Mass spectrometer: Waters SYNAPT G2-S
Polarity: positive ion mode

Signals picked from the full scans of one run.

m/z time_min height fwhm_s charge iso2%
102.0134 4.20 7.2e2 174 - -
138.9632 4.20 4.9e2 148 - -
241.8826 4.20 4.4e2 68 - -
381.0785 4.20 4.4e2 137 - -
209.9447 4.20 4.1e2 53 - -
275.8912 4.20 3.6e2 33 - -
179.9903 4.20 3.4e2 31 - -
288.8610 4.20 3.3e2 53 - -
295.8708 4.20 1.8e2 53 - -
777.0054 4.20 1.8e2 25 - -
156.8900 4.28 1.1e3 222 - -
269.9106 4.28 1.1e3 188 - -
140.9604 4.28 4.0e2 41 - -
117.9352 4.34 1.6e3 160 - -
449.2340 4.34 5.2e2 20 - -
234.9423 4.34 4.2e2 56 - -
130.0507 4.34 2.9e2 81 - -
365.0996 4.34 2.9e2 31 - -
313.8818 4.34 2.5e2 92 - -
128.9712 4.34 1.9e2 43 - -
292.8593 4.34 1.9e2 33 - -
220.9333 4.34 1.8e2 23 - -
361.2190 4.39 1.3e3 28 - -
171.1492 4.39 6.9e2 258 - -
243.8839 4.39 4.5e2 88 - -
246.8945 4.39 4.3e2 84 - -
772.2869 4.39 3.3e2 28 - -
142.9874 4.39 2.5e2 68 - -
257.1351 4.47 1.2e3 20 - -
475.1457 4.47 1.1e3 16 - -
477.1396 4.47 1.0e3 20 - -
174.1276 4.47 2.7e2 164 - -
245.1000 4.47 2.2e2 41 - -
215.0183 4.47 1.6e2 25 - -
192.9227 4.53 3.5e2 53 - -
783.2715 4.53 3.0e2 35 - -
225.9117 4.53 2.9e2 120 - -
145.9547 4.53 2.7e2 132 - -
149.0238 4.53 2.3e2 107 - -
261.1307 4.53 2.2e2 44 - -
133.9747 4.53 1.6e2 68 - -
277.1021 4.61 3.5e3 20 - -
271.0847 4.61 2.2e3 21 - -
196.9141 4.61 6.1e2 64 - -
291.8561 4.61 4.0e2 56 - -
217.8596 4.61 4.0e2 61 - -
179.1065 4.61 3.9e2 40 - -
288.9174 4.61 3.4e2 28 - -
258.8869 4.61 3.2e2 64 - -
110.0089 4.61 2.8e2 60 - -
480.2920 4.61 2.1e2 25 - -
479.2799 4.67 1.6e3 28 1 -
111.9685 4.67 6.7e2 180 - -
262.8570 4.67 4.9e2 36 - -
214.9171 4.67 4.5e2 164 - -
213.8896 4.67 3.9e2 68 - -
331.8838 4.67 3.8e2 155 - -
237.9331 4.67 3.7e2 41 - -
263.9008 4.67 2.7e2 25 - -
125.9736 4.67 2.2e2 64 - -
182.9605 4.67 2.1e2 28 - -
126.9718 4.75 1.6e3 225 1 -
209.9430 4.75 6.4e2 28 - -
150.9144 4.75 6.0e2 81 - -
597.3436 4.75 5.3e2 31 - -
236.1686 4.75 2.6e2 56 - -
100.9327 4.75 1.8e2 33 - -
458.8980 4.75 1.5e2 31 - -
167.9173 4.80 2.5e3 101 - -
191.9402 4.80 2.4e3 220 - -
236.9384 4.80 2.3e3 96 - -
782.2728 4.80 1.1e3 16 - -
273.1666 4.80 4.5e2 20 - -
168.9246 4.80 4.3e2 28 - -
185.8853 4.80 3.4e2 31 - -
153.9099 4.80 2.1e2 20 - -
348.8851 4.80 2.0e2 36 - -
820.8543 4.80 1.7e2 60 - -
194.1177 4.86 9.9e2 116 1 -
220.1142 4.86 3.2e2 40 - -
119.0896 4.86 3.0e2 48 - -
251.9062 4.86 2.7e2 23 - -
219.8977 4.86 2.6e2 48 - -
310.9351 4.86 2.5e2 64 - -
118.9625 4.86 1.6e2 28 - -
301.0769 4.94 4.7e2 56 - -
101.9652 4.94 3.6e2 49 - -
114.9615 4.94 2.6e2 48 - -
127.9687 4.94 2.1e2 35 - -
193.9398 4.94 1.9e2 51 - -
178.1231 4.94 1.8e2 64 - -
139.9635 4.94 1.7e2 48 - -
238.9337 4.94 1.5e2 25 - -
196.9118 5.00 7.5e2 68 - -
307.8599 5.00 5.6e2 72 - -
143.9595 5.00 3.5e2 61 - -
140.9952 5.00 3.5e2 23 - -
113.9404 5.00 3.2e2 84 - -
402.8108 5.00 3.0e2 28 - -
177.1269 5.00 2.8e2 31 - -
116.9765 5.00 2.7e2 48 - -
229.1405 5.08 1.4e3 28 - -
405.2440 5.08 1.3e3 33 1 -
286.9201 5.08 1.1e3 157 - -
266.9144 5.08 5.9e2 56 - -
166.9592 5.08 5.0e2 56 - -
210.1131 5.08 3.4e2 23 - -
250.9545 5.08 3.4e2 51 - -
830.7372 5.08 3.1e2 92 2 -
206.9483 5.08 2.8e2 61 - -
523.3070 5.13 1.1e3 40 - -
191.9332 5.13 7.4e2 51 - -
161.0966 5.13 6.4e2 20 - -
135.9923 5.13 5.2e2 197 - -
219.9283 5.13 4.3e2 132 - -
136.9221 5.13 3.8e2 109 - -
102.9548 5.13 3.6e2 84 - -
169.9330 5.13 2.7e2 116 - -
128.9712 5.13 2.5e2 48 - -
292.8585 5.13 1.8e2 28 - -
149.9069 5.21 8.9e2 168 - -
197.9165 5.21 6.2e2 81 - -
414.2687 5.21 5.4e2 72 - -
188.9377 5.21 5.0e2 56 - -
138.9645 5.21 4.8e2 53 - -
164.9208 5.21 3.0e2 51 - -
772.2972 5.21 2.6e2 44 - -
245.8790 5.21 1.7e2 28 - -
311.8361 5.21 1.3e2 31 - -
114.9714 5.27 1.4e3 225 - -
223.9064 5.27 7.6e2 168 - -
192.9202 5.27 3.0e2 20 - -
197.9050 5.27 1.8e2 44 - -
142.9667 5.33 1.3e3 84 - -
405.2483 5.33 6.1e2 23 - -
237.9367 5.33 4.8e2 64 - -
193.9319 5.33 3.6e2 23 - -
270.9129 5.33 3.5e2 28 - -
524.3085 5.33 3.2e2 15 - -
174.9380 5.33 3.2e2 77 - -
275.8891 5.33 3.0e2 145 - -
216.9343 5.33 2.5e2 28 - -
149.9560 5.33 2.2e2 59 - -
117.9599 5.41 1.0e3 88 - -
222.9592 5.41 5.5e2 120 - -
251.9005 5.41 5.0e2 40 - -
270.8887 5.41 4.1e2 48 - -
830.2287 5.41 2.6e2 40 - -
379.7889 5.41 2.5e2 44 - -
178.9090 5.41 2.3e2 64 - -
110.9613 5.41 2.0e2 72 - -
290.8577 5.46 1.5e3 205 - -
158.9615 5.46 1.5e3 249 - -
184.8851 5.46 1.4e3 180 - -
309.9363 5.46 1.2e3 88 - -
279.8641 5.46 7.5e2 31 - -
213.9224 5.46 6.2e2 97 - -
332.1799 5.46 3.9e2 25 - -
173.9301 5.46 3.7e2 53 - -
127.9802 5.46 3.4e2 16 - -
243.8984 5.46 2.7e2 61 - -
208.9434 5.54 2.9e3 213 - -
193.9173 5.54 7.0e2 51 - -
419.2243 5.54 6.5e2 33 - -
213.1089 5.54 3.1e2 40 - -
783.2738 5.54 2.8e2 28 - -
250.8999 5.60 1.7e3 40 - -
196.8861 5.60 4.2e2 160 - -
100.9572 5.74 2.2e3 242 - -
331.2078 5.80 1.7e3 15 - -
449.2693 5.88 1.8e3 23 - -
782.7818 5.88 1.2e3 37 2 -
714.8704 5.93 3.8e3 22 - -
115.9646 5.93 2.5e3 247 - -
727.3655 5.93 1.4e3 24 - -
267.1200 5.93 1.1e3 25 - -
830.7406 5.93 1.0e3 25 - -
139.9881 6.07 3.5e3 257 - -
782.2794 6.16 3.5e3 17 - -
798.7593 6.72 3.7e3 30 - -
844.9717 6.78 3.2e3 30 - -
848.0894 7.01 3.6e3 38 - -
820.3856 7.01 2.2e3 29 - -
777.4069 7.07 1.9e3 33 - -
113.9639 7.15 3.5e3 75 - -
848.3757 7.15 1.9e3 29 - -
849.0082 7.15 1.4e3 21 - -
805.2980 7.21 1.1e3 33 - -
842.2633 7.27 1.4e3 29 - -
769.4909 7.35 3.8e3 17 - -
118.0864 7.35 2.1e3 67 - -
799.4756 7.41 2.1e3 33 - -
848.5272 7.55 2.0e3 29 - -
761.5855 7.55 1.4e3 26 - -
217.1043 7.55 1.2e3 45 - -
215.8892 7.55 9.6e2 38 - -
173.0785 7.55 8.1e2 29 - -
442.5935 7.64 3.4e3 26 - -
565.0032 7.70 3.7e3 24 - -
848.1558 7.70 2.4e3 33 - -
786.5978 7.70 2.2e3 26 - -
616.1733 7.76 3.7e3 38 1 -
813.5133 7.76 1.7e3 24 - -
806.5662 7.84 1.8e3 67 - -
696.9235 7.90 3.2e3 26 - -
536.3226 7.90 2.0e3 29 - -
117.9599 7.90 1.5e3 59 - -
689.4194 7.98 3.4e3 17 - -
534.3180 7.98 1.3e3 24 - -
755.4436 7.98 1.2e3 21 - -
700.9523 8.04 3.9e3 26 - -
141.9835 8.12 3.2e3 84 - -
579.6749 8.19 3.8e3 37 - -
115.9644 8.19 3.3e3 97 - -
681.7465 8.25 3.5e3 30 - -
791.4827 8.25 3.2e3 21 - -
669.3988 8.33 3.5e3 35 - -
124.9646 8.33 3.0e3 68 - -
237.1574 8.69 3.9e3 35 - -
288.1911 8.75 3.8e3 21 - -
780.4952 10.39 3.7e3 80 - -
706.9355 10.62 3.8e3 24 - -
844.5434 10.62 3.8e3 38 - -
756.0745 10.62 3.5e3 17 - -
711.0520 10.62 3.2e3 29 - -
715.9499 10.68 3.6e3 53 - -
737.2764 10.68 3.6e3 33 - -
719.6611 10.82 3.9e3 36 - -
700.2409 10.82 3.8e3 33 - -
684.9218 10.82 3.8e3 41 - -
716.6076 10.82 3.7e3 36 - -
674.4320 10.82 3.4e3 62 - -
757.4645 10.82 3.0e3 22 - -
723.6526 10.88 3.7e3 29 - -
809.5245 10.88 3.7e3 24 - -
736.4822 10.88 3.6e3 58 - -
808.3006 10.88 3.2e3 17 - -
700.9478 10.88 2.9e3 33 3 -
749.6723 10.96 3.8e3 34 - -
692.2609 10.96 3.7e3 25 - -
719.1109 10.96 3.6e3 21 3 -
681.4369 10.96 3.6e3 66 - -
684.7541 10.96 3.5e3 29 - -
762.4972 10.96 3.2e3 42 - -
752.6680 10.96 3.1e3 34 - -
748.8778 10.96 3.0e3 29 - -
834.5298 10.96 2.8e3 58 - -
762.4723 11.02 3.8e3 49 - -
760.4939 11.02 3.0e3 21 - -
701.4330 11.02 2.9e3 41 - -
778.8921 11.02 2.8e3 21 - -
814.5070 11.02 2.8e3 45 - -
755.4628 11.02 2.7e3 29 - -
808.1116 11.02 2.7e3 21 - -
729.9664 11.02 2.7e3 25 - -
718.1228 11.02 2.5e3 25 3 -
709.1087 11.02 2.4e3 33 - -
774.4802 11.02 2.1e3 29 - -
751.4879 11.10 3.8e3 50 - -
709.2774 11.10 3.5e3 49 - -
732.0614 11.10 3.5e3 21 - -
705.4530 11.10 3.4e3 41 - -
773.2846 11.10 3.3e3 33 - -
706.4344 11.10 3.3e3 49 - -
770.4937 11.10 3.2e3 53 - -
761.0848 11.10 3.0e3 24 - -
670.0845 11.10 3.0e3 25 3 -
756.4709 11.10 2.9e3 66 - -
753.0738 11.10 2.8e3 34 - -
723.0584 11.10 2.6e3 24 - -
689.4307 11.10 2.6e3 70 - -
743.0790 11.10 2.6e3 41 - -
711.6569 11.10 2.1e3 33 - -
730.2872 11.16 3.5e3 58 - -
657.4144 11.16 3.3e3 45 - -
676.4323 11.16 3.2e3 21 - -
742.9684 11.16 3.2e3 25 - -
718.6198 11.16 3.0e3 24 - -
704.5983 11.16 3.0e3 37 - -
760.2959 11.16 2.9e3 37 - -
694.6014 11.16 2.6e3 21 - -
811.3151 11.16 2.6e3 29 - -
687.0945 11.16 2.4e3 37 3 -
804.4986 11.16 2.3e3 29 - -
776.6735 11.16 2.3e3 24 - -
718.4458 11.22 3.8e3 70 - -
638.4024 11.22 3.2e3 21 - -
722.2701 11.22 3.0e3 25 - -
731.0704 11.22 2.8e3 25 - -
710.7843 11.22 2.7e3 25 - -
763.6801 11.22 2.7e3 16 - -
714.6479 11.22 2.6e3 24 - -
741.6414 11.22 2.6e3 37 - -
766.9852 11.22 2.5e3 33 - -
748.1311 11.22 2.2e3 46 - -
791.5090 11.30 3.5e3 29 - -
827.5284 11.30 3.4e3 34 - -
828.5280 11.30 3.2e3 34 - -
703.7745 11.30 3.2e3 37 - -
735.2602 11.30 3.1e3 33 - -
757.4859 11.30 3.0e3 92 - -
672.7551 11.30 2.9e3 16 - -
755.6719 11.30 2.8e3 21 - -
666.4276 11.30 2.7e3 37 - -
684.4250 11.30 2.6e3 53 - -
704.4544 11.30 2.4e3 70 - -
721.6107 11.30 2.4e3 25 - -
692.0948 11.30 2.2e3 37 - -
705.6456 11.30 2.2e3 25 - -
696.4407 11.36 3.8e3 41 - -
751.4775 11.36 3.7e3 25 - -
788.4919 11.36 2.5e3 54 - -
717.0526 11.36 1.8e3 24 - -
679.4222 11.44 3.8e3 53 - -
697.4405 11.44 3.6e3 42 - -
714.1112 11.44 2.9e3 17 - -
758.6648 11.44 2.5e3 32 - -
729.6546 11.44 2.4e3 34 - -
675.0863 11.44 2.4e3 24 3 -
696.7697 11.44 2.3e3 29 - -
731.2941 11.44 2.1e3 29 - -
703.2801 11.44 2.1e3 42 - -
747.3030 11.44 2.0e3 37 - -
700.4329 11.50 3.4e3 54 - -
648.4057 11.50 2.6e3 49 - -
738.2618 11.50 2.5e3 24 - -
653.4039 11.50 2.3e3 49 - -
762.3085 11.50 2.2e3 25 - -
784.0986 11.50 2.0e3 25 - -
748.2947 11.50 1.8e3 46 - -
832.5242 11.50 1.8e3 20 - -
842.5352 11.59 3.7e3 29 - -
717.4640 11.59 3.1e3 29 - -
690.4351 11.59 2.9e3 20 - -
701.4466 11.59 2.9e3 34 - -
775.3015 11.59 2.7e3 25 - -
699.5973 11.59 2.7e3 20 - -
787.5125 11.59 2.6e3 20 - -
766.2961 11.59 2.5e3 37 - -
823.5150 11.59 2.4e3 37 - -
759.3156 11.59 2.3e3 29 - -
716.6590 11.59 2.3e3 29 - -
748.8839 11.59 2.3e3 46 - -
744.9749 11.59 2.2e3 37 - -
779.5015 11.59 2.0e3 29 - -
722.4482 11.59 1.9e3 29 2 -
813.5081 11.59 1.8e3 53 - -
704.1067 11.59 1.7e3 58 - -
741.2587 11.59 1.7e3 24 - -
727.4583 11.64 3.5e3 46 - -
698.4417 11.64 3.5e3 78 - -
746.4780 11.64 3.1e3 41 - -
762.4860 11.64 3.0e3 66 - -
730.9577 11.64 2.3e3 54 - -
649.4145 11.64 2.2e3 58 - -
720.4671 11.64 1.8e3 20 - -
683.9326 11.64 1.8e3 29 - -
651.4145 11.64 1.6e3 41 - -
716.4577 11.70 2.9e3 66 - -
744.4610 11.70 2.4e3 66 - -
798.4992 11.70 2.3e3 29 - -
791.5162 11.70 2.2e3 20 - -
691.9301 11.70 2.2e3 20 - -
721.4727 11.70 2.2e3 44 - -
709.4465 11.79 3.5e3 44 - -
736.4584 11.79 3.4e3 17 - -
718.7841 11.79 1.6e3 29 - -
738.9677 11.79 1.5e3 29 - -
707.4605 11.84 2.4e3 32 - -
826.5215 11.84 2.3e3 32 - -
722.7999 11.84 2.1e3 32 - -
756.4849 11.84 2.0e3 32 - -
787.5042 11.84 1.8e3 49 - -
737.4795 11.84 1.8e3 46 - -
764.3178 11.84 1.2e3 32 - -
719.9541 11.93 2.1e3 54 - -
687.2527 11.93 2.1e3 41 - -
673.4234 11.93 1.8e3 45 - -
845.5326 11.93 1.5e3 34 - -
728.2828 11.93 1.3e3 29 - -
759.4839 11.98 2.7e3 29 - -
677.4214 11.98 2.5e3 46 - -
721.4593 11.98 1.9e3 86 - -
807.5053 11.98 1.8e3 24 - -
753.4779 11.98 1.7e3 45 - -
737.4588 11.98 1.6e3 37 - -
722.4606 12.07 2.7e3 41 - -
776.4986 12.07 2.2e3 20 - -
719.0703 12.07 1.7e3 25 - -
786.5063 12.07 1.7e3 29 - -
822.5104 12.07 1.2e3 69 - -
672.4188 12.12 1.5e3 29 - -
711.4591 12.18 2.0e3 57 - -
828.5223 12.18 1.8e3 25 1 -
665.4064 12.26 1.9e3 24 - -
799.5091 12.26 1.6e3 74 - -
742.7948 12.26 1.1e3 50 - -
740.4677 12.32 2.0e3 81 - -
759.9808 12.32 1.4e3 32 - -
750.2957 12.40 1.4e3 24 - -
